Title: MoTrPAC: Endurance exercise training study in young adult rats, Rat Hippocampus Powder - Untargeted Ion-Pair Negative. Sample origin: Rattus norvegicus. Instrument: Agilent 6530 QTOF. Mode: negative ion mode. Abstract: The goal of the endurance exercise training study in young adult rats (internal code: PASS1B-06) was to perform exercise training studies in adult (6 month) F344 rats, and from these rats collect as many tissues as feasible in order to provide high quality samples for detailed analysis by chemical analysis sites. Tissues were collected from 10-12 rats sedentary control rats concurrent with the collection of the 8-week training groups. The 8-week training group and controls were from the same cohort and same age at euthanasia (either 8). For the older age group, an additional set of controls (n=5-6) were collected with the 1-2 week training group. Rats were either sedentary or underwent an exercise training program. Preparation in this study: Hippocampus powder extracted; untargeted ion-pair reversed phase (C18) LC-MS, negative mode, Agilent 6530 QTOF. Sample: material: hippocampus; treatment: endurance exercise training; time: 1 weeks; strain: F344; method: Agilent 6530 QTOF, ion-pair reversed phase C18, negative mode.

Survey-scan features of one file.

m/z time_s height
769.990 600 3.4e3
802.015 600 2.7e3
1111.015 600 1.6e3
670.961 600 1.5e3
353.004 600 1.4e3
674.990 600 1.4e3
980.931 600 1.3e3
697.181 600 1.1e3
977.934 600 1.1e3
1102.018 600 1.0e3
405.029 601 2.4e3
673.970 601 1.4e3
513.006 601 1.0e3
662.011 602 2.3e3
518.086 602 1.3e3
918.997 602 1.1e3
594.004 602 9.8e2
662.157 603 1.7e3
955.531 603 1.4e3
583.101 603 1.2e3
683.216 603 1.1e3
532.981 604 1.8e3
1170.434 604 1.8e3
720.142 604 1.7e3
604.107 604 1.2e3
485.102 604 1.2e3
673.047 604 9.8e2
916.212 607 2.3e3
612.147 607 9.9e2
999.559 608 2.2e3
1035.535 608 1.4e3
944.491 608 1.1e3
665.268 608 1.0e3
805.442 608 9.8e2
59.015 609 1.8e3
1167.425 610 1.4e3
360.087 610 1.1e3
426.112 611 1.4e3
700.966 612 3.0e3
744.126 612 1.4e3
360.970 612 1.3e3
1127.427 612 1.2e3
1040.966 612 1.0e3
669.277 612 1.0e3
338.989 613 3.5e3
404.132 613 3.2e3
527.971 613 1.3e3
722.950 613 1.1e3
740.188 614 4.0e3
709.297 614 1.3e3
390.116 614 1.3e3
572.203 614 1.1e3
1079.561 615 1.5e3
726.172 615 1.4e3
217.065 616 4.9e3
146.966 616 4.6e3
762.084 616 2.9e3
435.139 616 2.7e3
784.065 616 2.6e3
302.043 616 2.0e3
806.046 616 1.6e3
762.168 616 1.4e3
381.070 616 1.3e3
306.076 616 1.1e3
299.068 617 1.7e3
457.120 617 1.6e3
871.098 617 1.5e3
893.082 617 1.0e3
1043.585 618 3.4e3
867.164 618 3.2e3
889.146 618 2.1e3
849.118 618 1.9e3
911.125 618 1.8e3
845.184 618 1.3e3
1185.598 618 1.2e3
124.985 618 1.0e3
1087.611 619 2.6e3
909.379 619 2.1e3
466.050 619 1.7e3
130.944 619 1.6e3
529.049 619 1.4e3
1123.589 620 1.7e3
1032.544 620 1.7e3
677.321 620 1.0e3
734.158 621 1.3e3
748.160 622 3.7e3
770.144 622 1.8e3
572.219 622 1.5e3
774.075 622 1.1e3
753.322 622 1.1e3
650.147 623 4.1e3
848.053 623 2.5e3
637.122 623 1.6e3
717.086 623 1.4e3
854.043 623 1.3e3
1021.174 624 4.7e3
388.060 624 4.5e3
347.047 624 4.4e3
752.094 624 3.3e3
1078.165 624 3.3e3
410.043 624 3.2e3
941.211 624 2.9e3
667.106 624 2.9e3
128.035 624 2.8e3
289.068 624 2.6e3
730.113 624 2.4e3
963.194 624 2.2e3
1015.160 624 2.2e3
1043.158 624 1.8e3
665.063 624 1.8e3
689.088 624 1.4e3
998.198 624 1.3e3
1094.158 624 1.2e3
1100.151 624 1.2e3
806.369 624 1.0e3
993.176 625 3.9e3
403.009 625 3.7e3
1056.185 625 3.6e3
96.010 625 3.2e3
593.159 625 3.2e3
1075.186 625 2.7e3
749.115 625 2.6e3
146.046 625 2.4e3
1158.131 625 2.2e3
949.210 625 2.2e3
68.079 625 2.1e3
991.134 625 2.1e3
933.246 625 2.0e3
727.130 625 2.0e3
643.079 625 1.8e3
1188.443 625 1.4e3
1097.172 625 1.4e3
407.068 625 1.3e3
95.253 625 1.3e3
1174.129 625 1.3e3
1180.113 625 1.3e3
226.036 625 1.2e3
976.218 625 1.1e3
550.108 625 1.1e3
1167.458 625 1.0e3
937.216 625 1.0e3
832.061 626 3.3e3
68.162 626 3.2e3
68.327 626 2.3e3
68.411 626 1.6e3
1051.947 626 1.4e3
401.057 626 1.3e3
1062.021 626 1.2e3
997.180 626 1.1e3
798.348 626 1.1e3
1037.144 626 1.1e3
996.011 626 1.0e3
913.523 627 4.6e3
68.244 627 3.1e3
916.497 627 2.7e3
70.078 627 1.1e3
67.996 627 1.1e3
1013.177 628 1.2e3
69.993 628 1.2e3
1114.210 629 4.7e3
1000.521 629 3.3e3
1136.194 629 2.9e3
790.167 629 1.8e3
587.096 629 1.3e3
997.543 630 4.5e3
1131.636 630 2.2e3
687.107 631 4.6e3
832.102 631 2.6e3
693.191 631 2.1e3
671.208 631 1.5e3
709.089 631 1.4e3
969.104 632 3.4e3
695.282 632 2.5e3
796.854 632 2.3e3
830.190 632 2.0e3
1176.667 632 1.7e3
653.235 632 1.0e3
430.112 633 4.7e3
852.172 633 3.6e3
818.866 633 2.4e3
991.084 633 2.2e3
840.880 633 1.8e3
1081.380 633 1.5e3
874.152 633 1.5e3
445.060 634 3.9e3
957.548 634 3.2e3
509.141 634 2.6e3
569.026 634 1.9e3
591.143 634 1.4e3
862.893 634 1.1e3
654.004 634 9.9e2
1044.545 635 3.1e3
1175.662 635 2.9e3
795.262 635 2.8e3
960.522 635 2.4e3
512.115 635 1.3e3
515.090 635 1.1e3
610.115 635 1.0e3
1041.569 636 2.8e3
410.144 637 1.8e3
601.010 638 4.2e3
622.990 638 2.7e3
146.966 639 4.3e3
793.098 639 1.1e3
708.124 640 2.9e3
665.155 640 2.6e3
1004.549 640 1.2e3
1088.571 641 1.4e3
1001.574 641 1.4e3
1123.542 641 9.8e2
828.114 642 1.3e3
771.069 642 1.3e3
543.965 642 1.0e3
1085.594 643 2.1e3
533.173 643 1.5e3
869.125 643 1.3e3
1013.191 644 3.1e3
463.114 644 1.3e3
1035.172 644 1.2e3
891.109 644 1.1e3
482.962 645 2.7e3
621.038 645 2.4e3
1167.568 646 1.1e3
1129.620 646 9.9e2
638.031 648 2.7e3
342.044 648 2.1e3
1145.614 648 1.1e3
707.078 649 2.9e3
835.914 649 1.6e3
1192.091 649 1.5e3
813.902 649 1.2e3
1006.164 650 2.2e3
302.051 650 2.0e3
893.003 650 2.0e3
1028.147 650 1.7e3
777.058 650 9.9e2
432.126 651 3.0e3
755.075 651 2.4e3
914.984 651 1.4e3
879.962 651 9.9e2
871.022 652 3.8e3
776.110 652 1.7e3
1087.134 652 1.4e3
728.152 653 4.9e3
766.065 654 3.4e3
603.956 654 2.4e3
1050.937 654 2.2e3
561.908 654 1.5e3
1078.929 655 2.9e3
1065.896 655 2.7e3
549.953 655 2.2e3
587.978 655 1.9e3
558.900 655 1.8e3
1072.916 655 1.5e3
1068.905 655 1.4e3
521.007 655 1.1e3
612.947 656 2.8e3
739.203 656 1.7e3
621.928 656 1.3e3
771.949 656 1.3e3
1100.908 656 1.2e3
625.940 656 1.2e3
634.929 657 1.9e3
719.908 657 1.1e3
652.047 658 3.6e3
768.181 658 1.2e3
674.028 659 1.2e3
663.047 664 1.3e3
611.145 665 1.1e3
194.989 672 2.9e3
130.993 672 1.8e3
443.182 673 1.8e3
178.977 674 2.9e3
327.197 674 2.7e3
100.934 674 1.9e3
241.011 674 1.6e3
112.986 675 2.3e3
377.191 675 1.5e3
84.991 675 1.5e3
1146.069 676 2.1e3
535.083 676 1.1e3
132.924 677 3.1e3
226.995 677 1.8e3
1093.653 677 1.6e3
1159.102 678 4.8e3
1082.669 678 1.5e3
838.129 678 1.4e3
116.928 678 1.1e3
395.149 681 1.1e3
982.022 682 2.6e3
999.321 682 1.5e3
739.173 682 1.3e3
908.045 682 1.2e3
930.025 682 1.0e3
892.073 683 1.3e3
1149.979 684 4.5e3
131.945 684 1.1e3
886.060 684 1.0e3
115.921 687 2.0e3
1107.017 688 1.4e3
1191.994 688 1.2e3
852.086 689 4.3e3
937.058 689 3.2e3
1022.037 689 2.1e3
915.077 690 2.5e3
1055.347 691 1.2e3
910.150 692 1.4e3
339.302 692 1.3e3
400.327 692 9.9e2
366.265 693 2.6e3
399.324 693 2.2e3
372.214 693 1.9e3
1040.038 694 1.5e3
612.250 694 1.4e3
212.979 700 4.6e3
477.184 701 2.3e3
168.989 701 1.9e3
161.914 703 9.8e2
357.312 706 1.5e3
316.921 708 1.7e3
486.877 709 1.3e3
259.001 711 1.2e3
485.334 711 1.0e3
180.989 712 1.3e3
340.306 713 1.1e3
339.302 716 3.6e3
244.986 716 2.5e3
343.260 717 1.1e3
307.980 717 1.0e3
509.190 718 1.1e3
911.764 719 1.5e3
996.742 721 1.7e3
741.809 723 2.0e3
656.831 723 2.0e3
808.598 724 1.1e3
432.272 725 2.4e3
571.854 725 1.7e3
1081.719 726 1.5e3
1141.343 727 2.3e3
1166.698 727 1.6e3
836.149 728 1.7e3
826.786 728 1.7e3
1163.322 728 1.3e3
401.899 729 1.6e3
390.001 730 1.5e3
469.031 731 1.9e3
551.033 731 1.5e3
511.017 731 1.2e3
955.971 732 2.0e3
472.003 732 1.7e3
119.036 732 1.4e3
554.007 732 1.3e3
627.018 733 1.7e3
387.026 733 1.6e3
669.010 733 1.3e3
709.019 733 1.1e3
427.355 734 1.3e3
671.983 734 1.3e3
299.006 734 1.1e3
468.962 734 1.1e3
389.240 734 1.1e3
381.008 735 2.4e3
465.987 735 1.9e3
425.972 735 1.3e3
587.005 736 2.1e3
422.998 736 1.8e3
589.979 736 1.7e3
703.002 736 1.2e3
456.996 736 1.1e3
463.013 737 3.1e3
430.328 737 2.1e3
505.001 737 1.7e3
550.963 737 1.1e3
545.017 738 2.0e3
547.989 738 1.9e3
580.988 738 1.3e3
621.004 738 1.3e3
705.977 738 1.0e3
276.992 739 1.4e3
662.990 739 1.3e3
219.978 739 1.0e3
507.976 740 1.5e3
217.003 741 1.2e3
538.999 742 1.4e3
225.927 744 2.2e3
735.792 744 9.9e2
310.903 745 1.0e3
414.261 747 2.4e3
415.265 748 1.7e3
1009.102 748 1.0e3
230.986 753 1.0e3
879.388 754 1.2e3
294.982 754 1.1e3
100.934 757 1.3e3
484.374 760 1.1e3
557.024 760 1.1e3
645.022 765 1.0e3
659.023 767 1.0e3
513.993 767 1.0e3
593.024 768 1.2e3
